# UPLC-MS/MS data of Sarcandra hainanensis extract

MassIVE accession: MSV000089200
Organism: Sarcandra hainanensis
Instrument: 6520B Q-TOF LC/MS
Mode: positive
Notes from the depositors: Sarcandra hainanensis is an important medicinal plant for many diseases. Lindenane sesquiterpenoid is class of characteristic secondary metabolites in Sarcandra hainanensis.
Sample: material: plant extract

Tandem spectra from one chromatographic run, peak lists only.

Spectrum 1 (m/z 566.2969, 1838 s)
major [over 25%] | 207.100 / 181.084
minor [up to 25%] | 221.117 / 208.102 / 111.090 / 261.145 / 429.222 / 97.078 / 182.084 / 235.134 / 59.062 / 125.101

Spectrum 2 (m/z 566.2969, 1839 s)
major [over 25%] | 207.099 / 429.225 / 181.085
minor [up to 25%] | 208.103 / 221.112 / 261.149 / 430.231 / 111.093 / 97.074 / 235.129

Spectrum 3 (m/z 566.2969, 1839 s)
major [over 25%] | 207.101 / 181.085
minor [up to 25%] | 221.115 / 429.224 / 111.089 / 97.076 / 208.104 / 261.148 / 235.131 / 182.085 / 181.160 / 179.063 / 207.211 / 189.082

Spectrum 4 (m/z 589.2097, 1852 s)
major [over 25%] | 189.053 / 247.060 / 137.059 / 111.090 / 325.140
minor [up to 25%] | 343.150 / 59.060 / 297.113 / 161.056 / 248.065 / 163.071 / 97.080 / 315.121 / 177.087 / 313.140 / 311.122 / 293.119 / 190.057 / 247.121 / 175.069 / 341.141 / 314.142 / 227.114 / 219.107 / 201.050 / 349.198 / 265.138 / 190.082 / 205.058 / 571.208 / 267.152 / 265.081 / 184.074 / 587.329 / 165.096 / 283.133

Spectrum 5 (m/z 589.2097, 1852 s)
major [over 25%] | 189.059 / 137.058 / 247.057 / 161.057 / 205.044 / 325.142 / 111.089
minor [up to 25%] | 297.114 / 97.080 / 151.073 / 184.075 / 163.077 / 175.079 / 293.116 / 177.086 / 311.123 / 190.069 / 343.158 / 265.082 / 313.135 / 248.061 / 299.115 / 59.062 / 131.044 / 201.084 / 160.046 / 228.127 / 117.068 / 283.129 / 351.126 / 151.104 / 125.101 / 298.118 / 305.176 / 229.131 / 315.123

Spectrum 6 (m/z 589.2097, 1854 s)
major [over 25%] | 189.054 / 247.060 / 137.060 / 325.140 / 97.075 / 111.094
minor [up to 25%] | 343.152 / 247.120 / 175.073 / 313.139 / 59.062 / 311.119 / 571.188 / 297.128 / 248.060 / 163.068 / 293.114 / 311.262 / 175.101 / 315.128 / 205.055 / 344.153 / 190.058 / 227.118 / 157.120 / 161.055 / 139.120 / 83.048 / 151.075 / 201.064 / 261.121 / 162.059 / 555.313 / 279.091 / 249.138 / 259.164

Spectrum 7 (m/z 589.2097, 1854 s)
major [over 25%] | 189.054 / 137.061 / 189.081 / 111.092 / 161.061 / 247.062 / 175.075 / 97.074 / 163.071 / 325.142 / 293.117
minor [up to 25%] | 297.114 / 205.051 / 201.053 / 177.088 / 313.143 / 184.068 / 190.053 / 190.090 / 265.103 / 57.032 / 59.057 / 203.068 / 151.074 / 125.098 / 109.104 / 311.135 / 201.089 / 229.122 / 341.137 / 189.157 / 315.124 / 316.124 / 248.064 / 285.103 / 203.105

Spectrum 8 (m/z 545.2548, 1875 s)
major [over 25%] | 513.224 / 514.227 / 225.089
minor [up to 25%] | 485.228 / 515.227 / 247.130 / 229.120 / 111.091 / 97.074 / 245.119 / 257.122

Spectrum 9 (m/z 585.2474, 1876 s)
major [over 25%] | 297.108
minor [up to 25%] | 298.112 / 585.252 / 311.121 / 97.075

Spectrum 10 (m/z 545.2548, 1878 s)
major [over 25%] | 513.224 / 514.227 / 225.091
minor [up to 25%] | 485.229 / 226.095 / 515.235 / 197.093 / 97.078 / 231.134 / 513.373 / 247.129 / 229.119

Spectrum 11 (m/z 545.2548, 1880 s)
major [over 25%] | 513.223 / 514.228 / 225.090
minor [up to 25%] | 111.090 / 485.227 / 229.120 / 247.129 / 226.093 / 197.092 / 163.069 / 97.077 / 231.138 / 301.137 / 515.227 / 513.410 / 248.133 / 486.223 / 81.069

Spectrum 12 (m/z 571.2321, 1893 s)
major [over 25%] | 297.108
minor [up to 25%] | 571.233 / 298.111

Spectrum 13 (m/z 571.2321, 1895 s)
major [over 25%] | 297.107
minor [up to 25%] | 571.229 / 298.111

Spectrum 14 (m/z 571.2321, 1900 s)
major [over 25%] | 297.108
minor [up to 25%] | 298.113

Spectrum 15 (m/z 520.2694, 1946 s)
major [over 25%] | 183.080
minor [up to 25%] | 201.089 / 155.084 / 197.095 / 184.082 / 97.073 / 243.100 / 229.125 / 215.104 / 225.086 / 169.098 / 111.089 / 105.067 / 187.107 / 179.081 / 183.184 / 157.104 / 241.118

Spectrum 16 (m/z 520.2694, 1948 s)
major [over 25%] | 183.079 / 243.101 / 275.126
minor [up to 25%] | 201.089 / 453.202 / 197.096 / 184.081 / 155.087 / 229.119 / 244.102 / 225.091 / 215.106 / 276.127 / 454.208 / 227.106 / 241.116 / 97.086 / 157.102 / 226.090 / 187.105

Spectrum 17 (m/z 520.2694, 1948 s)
major [over 25%] | 183.079
minor [up to 25%] | 155.085 / 201.090 / 184.083 / 197.093 / 229.117 / 243.103 / 225.093 / 241.119 / 183.167 / 156.086 / 169.102

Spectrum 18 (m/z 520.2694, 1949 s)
major [over 25%] | 183.078 / 243.100 / 275.127
minor [up to 25%] | 201.090 / 197.094 / 184.082 / 229.122 / 225.088 / 453.203 / 244.106 / 215.104 / 155.082 / 241.121 / 454.212 / 227.110 / 202.093 / 425.202 / 97.076

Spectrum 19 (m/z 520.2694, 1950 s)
major [over 25%] | 183.080
minor [up to 25%] | 155.084 / 201.090 / 184.083 / 197.095 / 243.099 / 229.120 / 225.088 / 215.102 / 241.119 / 169.098 / 453.200 / 156.087 / 227.102 / 119.084 / 157.102 / 187.109

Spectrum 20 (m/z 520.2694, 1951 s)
major [over 25%] | 183.079 / 243.100 / 275.125
minor [up to 25%] | 201.090 / 197.095 / 184.082 / 453.204 / 229.123 / 215.108 / 225.089 / 244.102 / 155.084 / 241.121 / 454.204 / 276.129 / 227.106 / 111.090

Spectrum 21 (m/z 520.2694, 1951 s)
major [over 25%] | 183.079
minor [up to 25%] | 155.085 / 201.090 / 197.094 / 243.100 / 229.120 / 184.082 / 225.088 / 241.121 / 169.099 / 227.103 / 453.202 / 215.109

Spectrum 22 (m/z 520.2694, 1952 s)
major [over 25%] | 183.079 / 155.084
minor [up to 25%] | 184.084 / 197.095 / 201.089 / 169.099 / 229.120 / 153.069 / 157.100 / 154.078 / 129.067 / 225.089 / 91.056 / 156.087 / 131.083 / 179.084 / 187.109 / 142.074 / 173.095 / 141.071 / 145.097 / 93.071 / 211.075 / 241.122

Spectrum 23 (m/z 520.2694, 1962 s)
major [over 25%] | 183.081 / 243.099 / 275.125
minor [up to 25%] | 229.118 / 197.095 / 201.090 / 225.094 / 453.202 / 241.123 / 244.102 / 184.081 / 111.090 / 425.208 / 454.202 / 227.109 / 97.073 / 81.069 / 155.086 / 215.115 / 407.190 / 198.090 / 239.116 / 230.121 / 201.157 / 97.093 / 143.104 / 125.092 / 169.098 / 181.103 / 159.114 / 217.123 / 171.077 / 213.106 / 441.209 / 443.225 / 427.218

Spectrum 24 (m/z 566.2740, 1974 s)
major [over 25%] | 225.089 / 197.095 / 169.096 / 185.096 / 237.088 / 171.078 / 213.086
minor [up to 25%] | 183.078 / 226.090 / 227.104 / 199.111 / 239.095 / 198.097 / 211.090 / 131.086 / 411.179 / 181.100 / 97.081 / 111.088 / 129.062 / 213.121 / 251.106 / 199.066 / 171.107 / 143.083 / 383.186 / 209.087 / 195.084 / 159.075 / 184.076 / 393.179 / 241.088 / 187.107 / 229.107 / 179.100 / 154.079

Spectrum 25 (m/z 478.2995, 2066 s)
major [over 25%] | 259.154 / 185.116
minor [up to 25%] | 171.098 / 125.094 / 443.265 / 260.152 / 111.087 / 153.089 / 227.132 / 97.100 / 97.073 / 59.059 / 444.266 / 415.313 / 133.099 / 186.117 / 245.142 / 172.097 / 247.133 / 83.084 / 107.081 / 111.109 / 135.082 / 162.099 / 429.233 / 229.158 / 203.194 / 217.117 / 98.104

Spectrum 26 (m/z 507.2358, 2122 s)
major [over 25%] | 238.122 / 256.132 / 105.034
minor [up to 25%] | 224.104 / 239.120 / 117.070 / 111.090 / 122.063 / 257.132 / 134.098 / 91.056 / 225.115

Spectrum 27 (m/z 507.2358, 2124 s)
major [over 25%] | 238.121 / 256.133 / 105.033
minor [up to 25%] | 224.105 / 239.125 / 134.095 / 117.069 / 257.137

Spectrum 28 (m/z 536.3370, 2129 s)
major [over 25%] | 518.332 / 184.072 / 519.337 / 104.106
minor [up to 25%] | 212.118 / 111.089 / 97.073 / 520.337 / 404.226 / 420.261 / 283.136 / 119.082 / 231.129 / 247.135 / 249.138 / 307.222 / 163.071 / 159.111 / 185.077 / 184.153

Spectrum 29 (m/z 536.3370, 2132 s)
major [over 25%] | 518.331 / 536.343 / 184.071 / 104.107 / 519.334
minor [up to 25%] | 212.116 / 111.089 / 97.072 / 500.306 / 404.230 / 213.121 / 520.339 / 135.118

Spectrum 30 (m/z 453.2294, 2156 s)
major [over 25%] | 197.043
minor [up to 25%] | 225.075 / 198.046 / 97.077 / 237.163 / 199.059 / 182.022
